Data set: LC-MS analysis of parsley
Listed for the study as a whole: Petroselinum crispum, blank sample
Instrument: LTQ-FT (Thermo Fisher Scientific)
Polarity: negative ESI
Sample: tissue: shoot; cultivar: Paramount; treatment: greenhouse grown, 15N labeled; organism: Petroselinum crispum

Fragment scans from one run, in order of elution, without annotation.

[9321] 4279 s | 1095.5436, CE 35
w (0-5%): m/z 327.3803; 526.3046; 552.5932; 614.3274; 752.4113; 770.3670; 853.8180; 866.1304; 890.6737; 916.9188; 991.1443
m (5-20%): m/z 397.3332; 689.4099; 690.4888; 708.4050; 840.3087; 858.3944; 946.5325; 1007.8706; 1034.4041; 1050.8572
s (20-100%): m/z 964.5558; 990.3724; 1008.4833; 1052.4924; 1077.9709; 1078.5720

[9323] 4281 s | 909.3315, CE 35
w (0-5%): m/z 861.3292; 890.6234
m (5-20%): m/z 767.2285
s (20-100%): m/z 713.3444

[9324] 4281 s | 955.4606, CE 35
w (0-5%): m/z 327.1591; 545.4280; 695.2924; 749.4700; 793.2464; 795.0106; 805.3078; 824.4293; 836.7233; 851.6016; 868.7203; 894.2072; 919.4527
m (5-20%): m/z 563.4376; 651.2153; 849.3953; 866.9476; 893.3267; 936.9990; 937.6104
s (20-100%): m/z 823.4644; 867.5497; 911.4232

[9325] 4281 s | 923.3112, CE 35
w (0-5%): m/z 296.1485; 336.1247; 353.8518; 501.2150; 517.4553; 584.4615; 587.2454; 593.3447; 681.3668; 695.3132; 711.1730; 741.2447; 768.9324; 780.6737; 799.0181; 843.1725; 861.1208; 875.9422; 878.5629
m (5-20%): m/z 519.2137; 567.3439; 698.9217; 729.0135; 746.6285; 887.2036; 904.5751
s (20-100%): m/z 727.2411; 747.2634; 781.3178; 875.2955; 905.2957

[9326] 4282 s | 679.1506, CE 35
w (0-5%): m/z 459.0903; 511.5699; 598.6401; 603.4808; 605.1458; 619.2170
s (20-100%): m/z 635.0807

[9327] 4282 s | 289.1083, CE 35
w (0-5%): m/z 273.2668
m (5-20%): m/z 199.2146; 227.1786
s (20-100%): m/z 201.1585; 217.1487; 245.1533; 271.2040

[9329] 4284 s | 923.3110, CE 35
w (0-5%): m/z 353.2736; 519.1724; 531.1094; 533.2668; 551.2812; 605.3727; 681.2698; 697.3146; 699.2080; 725.1348; 741.0781; 743.1605; 789.8021; 831.5707; 905.7706
m (5-20%): m/z 567.1898; 710.9848; 729.3259; 781.0888; 886.9879
s (20-100%): m/z 727.1498; 747.2061; 875.3048; 905.1061

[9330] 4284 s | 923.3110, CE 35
w (0-5%): m/z 299.1896; 311.2765; 353.1389; 354.9109; 444.0547; 488.2451; 548.9043; 550.3224; 551.9102; 567.2138; 568.1620; 686.3831; 781.1156; 892.3557
m (5-20%): m/z 712.0419; 727.3165; 728.2262; 729.6487; 730.3290; 747.1656; 888.2354
s (20-100%): m/z 748.3358; 782.3239; 876.2148; 906.2855

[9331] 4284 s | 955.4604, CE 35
w (0-5%): m/z 309.0065; 327.2574; 545.3492; 563.5135; 651.4890; 695.3900; 779.6041; 789.6510; 795.3298; 805.3094; 849.3994
m (5-20%): m/z 893.3896; 937.4373
s (20-100%): m/z 823.5147; 867.3698; 911.3859

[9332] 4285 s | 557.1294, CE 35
w (0-5%): m/z 534.8634; 538.5440; 539.3416
s (20-100%): m/z 513.2114

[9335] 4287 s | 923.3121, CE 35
w (0-5%): m/z 355.4154; 371.2094; 490.2000; 548.9163; 552.2730; 567.1684; 636.4892; 730.1933; 864.4683
m (5-20%): m/z 568.2109; 712.3657; 727.2344; 747.1122; 888.2498
s (20-100%): m/z 728.1894; 748.2639; 782.2094; 876.1860; 906.2657

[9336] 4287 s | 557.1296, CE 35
w (0-5%): m/z 343.2199; 471.1571; 497.0600; 512.1660
s (20-100%): m/z 513.1340

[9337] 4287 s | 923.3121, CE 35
w (0-5%): m/z 328.0810; 336.3101; 351.9824; 423.3773; 505.4151; 523.3833; 562.5206; 567.1442; 575.2896; 641.6776; 700.1537; 712.6052; 730.4814; 731.2116; 747.0180; 833.4741; 845.2614; 889.3929; 907.7753
m (5-20%): m/z 551.2947; 568.2357; 569.2344; 701.3382; 728.1476; 748.1266; 771.2253; 782.4526; 783.2228; 862.0762; 875.3323; 876.4807; 881.2037
s (20-100%): m/z 729.2167; 749.2853; 877.1982; 907.1007

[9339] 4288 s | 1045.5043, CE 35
w (0-5%): m/z 291.0359; 308.2638
m (5-20%): m/z 599.7335; 719.4324; 721.6595; 961.1653; 977.2198; 983.6204; 1009.5387; 1027.6980
s (20-100%): m/z 309.1612; 981.1052; 1027.0944

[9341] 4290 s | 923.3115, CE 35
w (0-5%): m/z 275.1780; 355.3020; 370.2186; 373.0168; 426.1621; 427.2057; 519.4286; 521.3320; 553.7398; 567.1005; 568.2196; 712.0832; 712.9224; 742.2874; 747.2800; 767.3186; 780.8929; 865.3743; 893.4573; 894.6743; 908.4299
m (5-20%): m/z 551.9211; 569.0676; 683.1981; 727.5723; 728.3668; 730.1872; 731.3834; 748.2042
s (20-100%): m/z 729.1979; 749.2186; 782.4280; 783.3512; 877.1251; 888.9836; 907.2875

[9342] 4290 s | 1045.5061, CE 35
w (0-5%): m/z 308.0053; 721.3659; 751.2567; 867.5011; 959.0488; 998.2919; 1001.3129
m (5-20%): m/z 755.2348; 788.8313; 873.9316; 936.7042; 943.5551; 961.5457; 983.8673; 1009.2334
s (20-100%): m/z 309.1534; 980.8577; 1027.4470

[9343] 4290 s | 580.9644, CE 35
m (5-20%): m/z 281.0703; 285.1273; 285.7454; 301.7849; 409.4556; 413.0242; 444.4938; 460.3499; 483.1606; 487.2787; 501.4131; 505.5178; 506.4381; 507.2631; 517.3549; 518.2523; 521.5611; 536.3464; 543.3626; 545.7411; 547.8566; 552.2668; 552.9511; 559.4932; 563.3718; 575.1448
s (20-100%): m/z 268.9903; 331.0204; 381.1024; 416.3207; 446.8933; 496.2580; 534.7706; 535.5176; 537.4078; 562.7067

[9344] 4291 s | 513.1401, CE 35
w (0-5%): m/z 161.0663; 187.0491; 260.9621; 341.3695; 367.2009; 385.1260; 407.2357; 423.3787; 438.5049; 441.5226; 445.5027; 449.9760; 451.6725; 452.8730; 468.2045; 474.8665
m (5-20%): m/z 281.1387; 325.0746; 409.1307; 424.9279; 467.2916; 482.5858; 493.0064; 494.5748
s (20-100%): m/z 162.9644; 349.2118; 469.2598; 495.3981

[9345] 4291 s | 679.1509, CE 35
w (0-5%): m/z 531.2241; 585.4726; 592.8325; 595.1030; 636.0634; 641.2206; 646.6364; 660.4376; 661.4747
s (20-100%): m/z 635.1371

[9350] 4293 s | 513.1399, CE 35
w (0-5%): m/z 187.0023; 214.2085; 281.3076; 324.8004; 351.2531; 395.0909; 425.3205; 433.5090; 450.4446; 455.3362; 476.0899; 491.2141
m (5-20%): m/z 269.2225; 289.1918; 367.1444; 420.8084; 444.1296; 449.0744; 467.2821; 492.8821; 494.7587; 495.5349
s (20-100%): m/z 163.0509; 349.1100; 469.1873

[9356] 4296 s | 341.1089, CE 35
w (0-5%): m/z 125.1345; 149.0733; 156.9478; 183.0693; 198.0719; 199.0868; 235.0860; 253.1754; 255.0414; 267.3213; 280.9197; 282.3055; 305.0396; 309.1261
m (5-20%): m/z 100.9847; 119.0454; 130.9041; 143.0709; 279.2493; 295.2238; 297.1445; 299.0486; 325.2692
s (20-100%): m/z 112.9304; 161.0333; 179.0030; 323.3538

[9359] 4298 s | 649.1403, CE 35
w (0-5%): m/z 415.3752; 566.2576; 570.7078; 587.5638; 632.6047
m (5-20%): m/z 604.2414; 605.5040
s (20-100%): m/z 606.2419

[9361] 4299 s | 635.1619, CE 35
w (0-5%): m/z 285.1826; 341.2287; 503.2327; 590.9308
m (5-20%): m/z 575.1057
s (20-100%): m/z 284.0850; 299.0367; 593.1849

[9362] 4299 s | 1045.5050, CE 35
w (0-5%): m/z 379.1165; 778.9448; 985.1807
m (5-20%): m/z 290.8012; 310.0211; 659.9552; 715.3771; 722.4889; 737.5479; 978.3651; 981.3533; 982.2190; 984.3314; 1002.1316; 1015.1389
s (20-100%): m/z 309.1234; 917.1072; 1027.8842; 1028.5305

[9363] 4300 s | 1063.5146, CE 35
m (5-20%): m/z 308.3506; 727.0308; 779.6633; 835.1780; 935.4042
s (20-100%): m/z 309.2071; 581.5897; 719.2761; 745.1237; 887.3735; 905.8033; 947.7374; 1003.1547; 1047.3972

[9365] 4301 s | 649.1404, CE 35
w (0-5%): m/z 604.4694; 619.2491; 631.5834; 634.8408
s (20-100%): m/z 606.2253

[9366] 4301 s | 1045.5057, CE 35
m (5-20%): m/z 489.1040; 674.6512; 715.4103; 981.8916; 1002.6337
s (20-100%): m/z 309.2968; 310.3052; 722.5428; 926.7579; 958.1143; 961.7571; 977.5463; 984.4799; 1028.3457

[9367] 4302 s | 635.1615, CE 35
w (0-5%): m/z 285.0692; 341.1287; 473.1232; 591.4131
m (5-20%): m/z 503.1178; 575.0842
s (20-100%): m/z 284.0591; 299.0054; 593.1551

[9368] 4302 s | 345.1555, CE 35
w (0-5%): m/z 101.0829; 113.0058; 215.1358; 225.1508; 239.1203; 243.0937; 298.2316; 312.8741; 326.2186
m (5-20%): m/z 159.1243; 280.9214; 299.2208; 309.2393; 325.0621
s (20-100%): m/z 160.9734; 183.0856; 300.9754; 327.3166

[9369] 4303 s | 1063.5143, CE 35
s (20-100%): m/z 363.2174; 377.3359; 893.3229; 925.7899; 929.1167; 933.4634; 977.2483; 1001.6365; 1017.0906; 1017.7146; 1022.1896; 1027.3741; 1032.0100; 1042.9253; 1045.4119

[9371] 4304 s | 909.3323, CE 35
w (0-5%): m/z 563.3579; 699.2920; 711.2145; 755.3654; 777.8795; 824.8290; 849.6179
m (5-20%): m/z 712.3212; 727.3904; 733.2490; 785.4123; 873.3951
s (20-100%): m/z 713.3389; 767.4002; 861.3458; 891.2682

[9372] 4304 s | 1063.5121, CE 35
m (5-20%): m/z 309.3674
s (20-100%): m/z 416.7742; 639.3090; 733.5035; 737.2792; 870.9988; 961.4808; 969.2168; 1009.5134; 1017.1255; 1027.5208; 1037.2532; 1045.2520

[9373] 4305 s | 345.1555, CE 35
w (0-5%): m/z 99.0574; 101.0388; 111.0134; 137.1653; 147.0737; 201.1374; 225.2792; 231.1609; 259.2378; 278.7744; 285.2636; 286.0578; 287.1994; 313.1756; 328.0782; 329.1184
m (5-20%): m/z 112.9814; 142.9753; 159.0353; 283.0952; 299.0168; 309.2810; 330.2241
s (20-100%): m/z 161.0135; 183.1245; 281.0500; 301.1773; 327.1660

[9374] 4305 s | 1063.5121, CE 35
m (5-20%): m/z 377.2964; 501.3853; 549.6122; 697.2379; 929.2155; 935.2177; 1002.1129; 1003.8035; 1011.4940; 1018.5212
s (20-100%): m/z 308.9983; 709.8833; 985.1968; 1003.0953; 1029.2031; 1047.3759

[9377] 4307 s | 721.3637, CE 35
w (0-5%): m/z 483.5118; 506.9473; 632.9966; 660.4296; 685.4277
m (5-20%): m/z 255.2200; 397.2356; 656.7748; 662.6420; 677.3170; 703.6618
s (20-100%): m/z 674.5458; 675.2673

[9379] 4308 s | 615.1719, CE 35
w (0-5%): m/z 183.1644; 258.0677; 268.1059; 277.1283; 299.3109; 315.2598; 379.3728; 417.3880; 431.0330; 433.4343; 467.2083; 555.0070; 557.4899; 599.7323
m (5-20%): m/z 269.0061; 307.2015; 325.2248; 334.9636; 349.3604; 367.2279; 389.0253; 451.3206; 453.2625; 533.6429; 553.2693; 569.3693; 571.1360; 597.3019
s (20-100%): m/z 427.1894; 469.3118; 471.2393; 509.1439; 512.9085

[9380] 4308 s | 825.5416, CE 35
w (0-5%): m/z 605.2773; 691.5515; 761.2835
m (5-20%): m/z 764.9147; 781.2729
s (20-100%): m/z 765.5255

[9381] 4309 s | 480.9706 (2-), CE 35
m (5-20%): m/z 166.8064; 212.5433; 218.6124; 253.1456; 258.8484; 269.1008; 271.2143; 273.1590; 312.1382; 317.1320; 339.2077; 345.4782; 348.1558; 349.3445; 355.6247; 361.3795; 361.9975; 368.8458; 379.4325; 391.0345; 397.0370; 405.3175; 416.3113; 423.1533; 447.7082
s (20-100%): m/z 244.9918; 281.0698; 330.9718; 334.9841; 392.8956; 419.3123; 435.1754; 436.7464; 437.4113; 462.8107; 463.4707

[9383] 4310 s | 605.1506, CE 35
w (0-5%): m/z 455.1317
m (5-20%): m/z 311.1417; 443.1693
s (20-100%): m/z 269.0535; 473.1375; 545.2667; 563.1041

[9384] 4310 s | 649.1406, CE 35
w (0-5%): m/z 607.2867
s (20-100%): m/z 605.2140
